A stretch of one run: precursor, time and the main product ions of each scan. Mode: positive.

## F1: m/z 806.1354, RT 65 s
| m/z | Relative intensity |
| ---: | ---: |
| 185.042 | 7 |
| 185.114 | 100 |
| 186.116 | 11 |
| 622.027 | 3 |
| 644.009 | 21 |
| 645.019 | 3 |

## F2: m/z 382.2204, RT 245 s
| m/z | Relative intensity |
| ---: | ---: |
| 156.138 | 42 |
| 183.150 | 100 |
| 184.153 | 13 |
| 205.131 | 6 |

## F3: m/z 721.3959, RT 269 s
| m/z | Relative intensity |
| ---: | ---: |
| 89.060 | 7 |
| 133.086 | 12 |
| 305.159 | 6 |
| 349.184 | 6 |
| 437.240 | 7 |
| 481.262 | 5 |
| 718.382 | 16 |
| 718.888 | 9 |
| 719.376 | 5 |
| 721.390 | 100 |

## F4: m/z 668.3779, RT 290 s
| m/z | Relative intensity |
| ---: | ---: |
| 245.115 | 13 |
| 393.967 | 4 |
| 540.004 | 4 |
| 621.941 | 5 |
| 622.029 | 100 |
| 623.029 | 11 |

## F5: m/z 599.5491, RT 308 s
| m/z | Relative intensity |
| ---: | ---: |
| 140.144 | 17 |
| 460.415 | 8 |
| 488.420 | 5 |
| 599.547 | 100 |

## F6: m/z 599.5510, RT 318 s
| m/z | Relative intensity |
| ---: | ---: |
| 140.141 | 9 |
| 184.073 | 39 |
| 460.415 | 15 |
| 599.547 | 100 |

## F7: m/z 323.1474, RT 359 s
| m/z | Relative intensity |
| ---: | ---: |
| 127.071 | 8 |
| 139.069 | 3 |
| 209.152 | 100 |
| 210.153 | 11 |
| 251.128 | 4 |
| 321.278 | 14 |
| 323.147 | 31 |

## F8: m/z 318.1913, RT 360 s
| m/z | Relative intensity |
| ---: | ---: |
| 113.060 | 13 |
| 127.073 | 7 |
| 139.072 | 8 |
| 209.151 | 100 |
| 210.154 | 3 |

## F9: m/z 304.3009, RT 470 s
| m/z | Relative intensity |
| ---: | ---: |
| 80.049 | 19 |
| 304.300 | 100 |

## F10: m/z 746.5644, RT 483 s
| m/z | Relative intensity |
| ---: | ---: |
| 89.059 | 19 |
| 133.085 | 44 |
| 177.115 | 23 |
| 184.073 | 100 |
| 185.077 | 6 |
| 221.139 | 7 |
| 547.337 | 24 |
| 548.330 | 8 |
| 744.595 | 6 |
| 746.559 | 18 |

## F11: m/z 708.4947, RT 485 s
| m/z | Relative intensity |
| ---: | ---: |
| 184.074 | 24 |
| 309.272 | 10 |
| 706.751 | 6 |
| 708.496 | 100 |

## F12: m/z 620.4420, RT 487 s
| m/z | Relative intensity |
| ---: | ---: |
| 331.953 | 9 |
| 393.970 | 18 |
| 415.971 | 11 |
| 455.987 | 16 |
| 475.994 | 21 |
| 477.990 | 34 |
| 540.006 | 100 |
| 541.008 | 9 |
| 558.017 | 31 |
| 620.443 | 53 |

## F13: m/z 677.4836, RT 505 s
| m/z | Relative intensity |
| ---: | ---: |
| 184.073 | 14 |
| 677.481 | 100 |

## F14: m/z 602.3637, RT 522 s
| m/z | Relative intensity |
| ---: | ---: |
| 99.043 | 3 |
| 309.280 | 29 |
| 310.281 | 6 |
| 565.287 | 2 |
| 602.365 | 100 |

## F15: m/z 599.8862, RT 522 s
| m/z | Relative intensity |
| ---: | ---: |
| 309.281 | 100 |
| 310.286 | 36 |

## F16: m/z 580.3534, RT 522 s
| m/z | Relative intensity |
| ---: | ---: |
| 89.060 | 2 |
| 309.279 | 36 |
| 310.281 | 8 |
| 577.342 | 3 |
| 580.350 | 100 |

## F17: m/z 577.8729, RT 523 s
| m/z | Relative intensity |
| ---: | ---: |
| 149.119 | 7 |
| 309.280 | 100 |
| 310.283 | 41 |

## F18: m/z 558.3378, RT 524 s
| m/z | Relative intensity |
| ---: | ---: |
| 309.277 | 28 |
| 310.284 | 6 |
| 558.337 | 100 |

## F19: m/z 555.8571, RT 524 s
| m/z | Relative intensity |
| ---: | ---: |
| 95.086 | 17 |
| 309.275 | 100 |
| 310.284 | 26 |

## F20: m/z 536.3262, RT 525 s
| m/z | Relative intensity |
| ---: | ---: |
| 309.284 | 21 |
| 310.283 | 8 |
| 536.325 | 100 |

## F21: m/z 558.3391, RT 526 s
| m/z | Relative intensity |
| ---: | ---: |
| 309.280 | 100 |
| 310.282 | 16 |
| 558.336 | 15 |

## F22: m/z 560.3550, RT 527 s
| m/z | Relative intensity |
| ---: | ---: |
| 309.279 | 32 |
| 310.283 | 9 |
| 560.353 | 100 |

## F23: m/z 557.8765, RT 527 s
| m/z | Relative intensity |
| ---: | ---: |
| 309.281 | 100 |
| 310.289 | 21 |

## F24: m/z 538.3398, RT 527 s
| m/z | Relative intensity |
| ---: | ---: |
| 133.086 | 3 |
| 309.279 | 32 |
| 310.286 | 5 |
| 535.832 | 3 |
| 538.339 | 100 |

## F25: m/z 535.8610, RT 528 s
| m/z | Relative intensity |
| ---: | ---: |
| 133.087 | 13 |
| 309.279 | 100 |
| 310.281 | 29 |

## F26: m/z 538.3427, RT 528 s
| m/z | Relative intensity |
| ---: | ---: |
| 309.278 | 39 |
| 310.286 | 9 |
| 538.339 | 100 |

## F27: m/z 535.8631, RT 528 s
| m/z | Relative intensity |
| ---: | ---: |
| 309.278 | 100 |
| 310.281 | 8 |

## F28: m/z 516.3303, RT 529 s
| m/z | Relative intensity |
| ---: | ---: |
| 184.075 | 5 |
| 309.278 | 39 |
| 310.282 | 7 |
| 514.318 | 6 |
| 516.326 | 100 |

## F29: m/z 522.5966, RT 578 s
| m/z | Relative intensity |
| ---: | ---: |
| 184.075 | 2 |
| 270.319 | 4 |
| 381.335 | 3 |
| 522.600 | 100 |

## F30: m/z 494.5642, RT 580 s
| m/z | Relative intensity |
| ---: | ---: |
| 184.075 | 8 |
| 242.283 | 6 |
| 492.554 | 5 |
| 494.565 | 100 |

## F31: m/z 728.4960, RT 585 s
| m/z | Relative intensity |
| ---: | ---: |
| 184.074 | 100 |
| 361.271 | 5 |
| 362.266 | 5 |
| 603.546 | 5 |
| 728.496 | 79 |

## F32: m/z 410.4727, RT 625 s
| m/z | Relative intensity |
| ---: | ---: |
| 124.997 | 6 |
| 163.013 | 5 |
| 184.073 | 25 |
| 264.270 | 18 |
| 410.474 | 100 |

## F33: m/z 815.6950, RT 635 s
| m/z | Relative intensity |
| ---: | ---: |
| 146.981 | 1 |
| 184.074 | 100 |
| 185.074 | 5 |
| 264.267 | 1 |
| 629.553 | 1 |
| 812.616 | 1 |
| 815.694 | 3 |

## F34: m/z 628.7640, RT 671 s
| m/z | Relative intensity |
| ---: | ---: |
| 190.904 | 9 |
| 625.346 | 7 |
| 628.761 | 100 |

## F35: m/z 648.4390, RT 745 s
| m/z | Relative intensity |
| ---: | ---: |
| 121.966 | 18 |
| 124.087 | 22 |
| 144.982 | 30 |
| 158.964 | 16 |
| 466.536 | 100 |
| 467.540 | 36 |
| 480.551 | 21 |
| 494.567 | 67 |
| 495.571 | 23 |
| 622.030 | 18 |

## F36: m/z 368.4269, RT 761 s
| m/z | Relative intensity |
| ---: | ---: |
| 324.328 | 12 |
| 325.331 | 4 |
| 368.427 | 100 |

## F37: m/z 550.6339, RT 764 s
| m/z | Relative intensity |
| ---: | ---: |
| 550.629 | 100 |

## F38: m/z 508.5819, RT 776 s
| m/z | Relative intensity |
| ---: | ---: |
| 135.003 | 5 |
| 506.564 | 20 |
| 508.585 | 100 |

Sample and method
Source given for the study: food metagenome
MS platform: maXis
Material: food
Method: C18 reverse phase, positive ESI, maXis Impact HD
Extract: ethanol-water
Data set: GFOP - Food - Plate1-26;28
